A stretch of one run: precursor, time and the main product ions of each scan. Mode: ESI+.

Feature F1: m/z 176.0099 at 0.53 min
TALL (20-100%)	95.0088,104.0139
MEDIUM (5-20%)	76.9973,86.0026,86.9928,96.0077,102.9490,116.0058,116.9927,118.0003,125.0102,146.0088
SHORT (0-5%)	109.9873

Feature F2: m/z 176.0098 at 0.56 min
TALL (20-100%)	95.0091,104.0142,116.0035
MEDIUM (5-20%)	74.9762,76.9494,86.9928,97.9932,115.0196,125.0114
SHORT (0-5%)	86.0030

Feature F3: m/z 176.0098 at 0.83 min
TALL (20-100%)	86.0040,95.0084,104.0149,116.0081
MEDIUM (5-20%)	78.9972,86.9925,88.0593,96.0007,103.9874,117.9994,120.9641,125.0079,136.9571,137.0029,146.0098
SHORT (0-5%)	87.9287

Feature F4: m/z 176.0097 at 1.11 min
TALL (20-100%)	95.0081,104.0134,116.0059
MEDIUM (5-20%)	77.9887,86.0007,97.0011,105.0110,109.9838,129.0096,137.0011,146.0071
SHORT (0-5%)	98.0063

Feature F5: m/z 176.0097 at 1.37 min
TALL (20-100%)	86.0035,95.0101,104.0142,116.0054
MEDIUM (5-20%)	77.9883,87.0971,99.0101,116.9923,125.0084

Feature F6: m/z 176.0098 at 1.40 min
TALL (20-100%)	95.0093,104.0130,116.0041
MEDIUM (5-20%)	86.0054,96.0002,117.9971,146.0114

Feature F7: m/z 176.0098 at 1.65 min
TALL (20-100%)	76.9992,95.0091,104.0151,116.0053
MEDIUM (5-20%)	99.0064,105.0161,117.9976,125.0119,137.0085,155.0107
SHORT (0-5%)	124.0168

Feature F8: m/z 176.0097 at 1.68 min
TALL (20-100%)	95.0090,104.0133
MEDIUM (5-20%)	77.0024,78.0117,86.0042,86.9950,95.9975,102.9521,107.0004,109.9883,116.0092,118.0000,118.0297,125.0134,137.0057,137.9249,146.0190

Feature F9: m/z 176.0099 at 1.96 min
TALL (20-100%)	86.0038,95.0094,104.0137
MEDIUM (5-20%)	77.9860,96.0017,97.0047,105.0107,116.0052,125.0109,146.0061

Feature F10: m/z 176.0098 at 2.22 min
TALL (20-100%)	86.0029,95.0098,104.0126,116.0065,146.0094
MEDIUM (5-20%)	76.9984,86.9958,96.0104,97.0050,102.9535
SHORT (0-5%)	94.9896

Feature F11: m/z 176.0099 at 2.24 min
TALL (20-100%)	95.0092,104.0154
MEDIUM (5-20%)	76.9990,86.0035,116.0084,125.0102,146.0099
SHORT (0-5%)	79.0262,108.9973

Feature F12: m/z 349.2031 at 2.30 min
TALL (20-100%)	135.0436,137.0239,163.0397,271.0635,273.0793,285.1865
MEDIUM (5-20%)	81.0327,89.0397,95.0817,105.0695,117.0317,121.0674,131.0814,133.1060,147.0810,147.1127,169.0975,183.1190,193.0979,195.0315,267.1758,331.1989

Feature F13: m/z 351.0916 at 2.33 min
TALL (20-100%)	137.0239,163.0390,273.0771
MEDIUM (5-20%)	117.0331,135.0442,138.0266,145.0286,181.0636,255.0657,274.0795
SHORT (0-5%)	79.0220

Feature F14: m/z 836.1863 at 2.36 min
TALL (20-100%)	137.0249,163.0398,273.0767,347.0453,365.0580,465.0577,483.0586
MEDIUM (5-20%)	211.0308,229.0407,237.0127,274.0762,311.0629,329.0352,344.0860,371.1113,372.1116,428.0879,447.0430,564.6235,583.0950,584.1104,601.1023

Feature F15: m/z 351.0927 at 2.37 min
TALL (20-100%)	137.0220,163.0405,273.0776
MEDIUM (5-20%)	79.0209,81.0334,104.0079,117.0302,125.0113,135.0436,145.0058,145.0288,146.0080,154.0098,175.0076,229.0382,243.0337,255.0639,289.0490
SHORT (0-5%)	124.0097,136.0475,274.0798

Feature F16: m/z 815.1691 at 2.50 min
TALL (20-100%)	167.0346,209.0439,245.0841,273.0807,301.0721,319.0807,329.0384,345.0738,347.0454,375.0396,393.0467,411.0677,497.0988,497.5940,675.1060,693.1094
MEDIUM (5-20%)	135.0456,163.0368,168.0415,301.0187,320.0881,694.1212

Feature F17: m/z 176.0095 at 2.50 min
TALL (20-100%)	76.9958,86.0046,95.0104,96.0006,104.0155,116.0067,146.0061
MEDIUM (5-20%)	74.0530,77.9883,82.9730,86.0549,86.9941,89.9846,99.0072,103.9121,107.0028,118.9917,124.9763,125.0082,147.0005

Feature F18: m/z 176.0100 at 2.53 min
TALL (20-100%)	86.0046,95.0097,104.0138,116.0049,125.0156
MEDIUM (5-20%)	76.9973,77.9857,86.9925,95.0985,95.9977,99.0089,105.0169,106.9984,107.9908,126.0124,138.9830,146.0101,154.9741
SHORT (0-5%)	74.9704,137.0047,161.1258

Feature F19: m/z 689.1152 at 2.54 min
TALL (20-100%)	327.0527,345.0657
MEDIUM (5-20%)	284.0298,328.0549,330.0361,346.0692
SHORT (0-5%)	229.0514,329.1276

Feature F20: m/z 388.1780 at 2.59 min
TALL (20-100%)	180.0054,195.0296,198.0177,213.0410,269.0820,282.0539,297.0771,315.0899
MEDIUM (5-20%)	167.0370,170.0723,171.0465,181.0712,198.0665,199.0188,254.0582,283.0658,298.0833,316.0878
SHORT (0-5%)	270.0841

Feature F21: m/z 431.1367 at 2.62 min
TALL (20-100%)	153.0185,285.0797,367.1130,395.1147,396.1259
MEDIUM (5-20%)	105.0760,155.0848,229.0769,263.0696,274.1576,294.0824,297.0805,298.0537,301.0714,307.1012,308.1037,313.0722,352.0713,355.0825,366.0739,368.1198,369.1299

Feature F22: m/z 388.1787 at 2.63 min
TALL (20-100%)	172.9520,180.0065,190.9674,195.0302,198.0162,213.0378,230.9626,270.0868,282.0500,297.0759
MEDIUM (5-20%)	150.0317,154.9842,181.0074,199.1315,220.0208,226.0591,227.0661,231.9721,232.9646,253.0657,262.9937,298.0837

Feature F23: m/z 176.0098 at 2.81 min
TALL (20-100%)	86.0059,95.0101,96.0015,104.0152,116.0048
MEDIUM (5-20%)	87.0035,88.0001,94.9624,94.9878,116.9949,118.9962,125.0050,137.0016
SHORT (0-5%)	108.0121

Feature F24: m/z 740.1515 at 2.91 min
TALL (20-100%)	361.0923,362.0988,453.0736
MEDIUM (5-20%)	285.0382,303.0494,327.0499,328.0553,345.0629,417.0602,435.0540,438.0452,454.0699
SHORT (0-5%)	300.0670,363.0993

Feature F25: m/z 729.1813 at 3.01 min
TALL (20-100%)	301.0708,329.0657,343.0827
MEDIUM (5-20%)	153.0203,177.0524,255.0652,282.0557,283.0624,286.0471,311.0513,312.0647,325.0689,330.0693,344.0798,345.0850,383.1192
SHORT (0-5%)	189.0599,217.0487,302.0760,313.0625,323.0946,330.0386

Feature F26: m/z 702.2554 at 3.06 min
TALL (20-100%)	195.0292,282.0544,297.0747,315.0870,316.0912
MEDIUM (5-20%)	213.0410,269.0804,270.0848,298.0797,388.1749,702.2568

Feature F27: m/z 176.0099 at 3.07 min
TALL (20-100%)	77.9875,86.0033,94.9932,95.0085,104.0153,116.0046,125.0117
MEDIUM (5-20%)	76.9999,78.9840,86.9934,94.9509,95.9989,97.9958,100.9395,106.9031,117.0045,118.0004,120.9651,126.8859,136.9672,146.0118

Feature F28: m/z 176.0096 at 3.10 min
TALL (20-100%)	86.0037,95.0091,104.0155,116.0057
MEDIUM (5-20%)	76.9964,79.0210,86.9908,95.9982,125.0108,146.0088
SHORT (0-5%)	86.1200,113.0206

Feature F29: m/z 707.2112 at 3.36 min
TALL (20-100%)	330.0752,345.0985,365.1013,437.0742
MEDIUM (5-20%)	301.0737,331.0815,335.0537,346.0980,350.0799,366.1043,419.0623,422.0476,438.0789
SHORT (0-5%)	315.0427,423.0565

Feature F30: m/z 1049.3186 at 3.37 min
TALL (20-100%)	153.0188,284.0685,345.0973,346.1009,365.1004,704.3133
MEDIUM (5-20%)	180.8101,315.0439,330.0793,361.2302,415.9983,421.0869,469.1854,539.1141,675.2945,676.0566,683.4831,707.1781,707.4368,708.3003,713.0821,755.3065

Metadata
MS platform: Maxis II HD Bruker q-TOF
Sample: run type: standard; material: 2-phenylfuro[2,3-h]chromen-4-one
Project: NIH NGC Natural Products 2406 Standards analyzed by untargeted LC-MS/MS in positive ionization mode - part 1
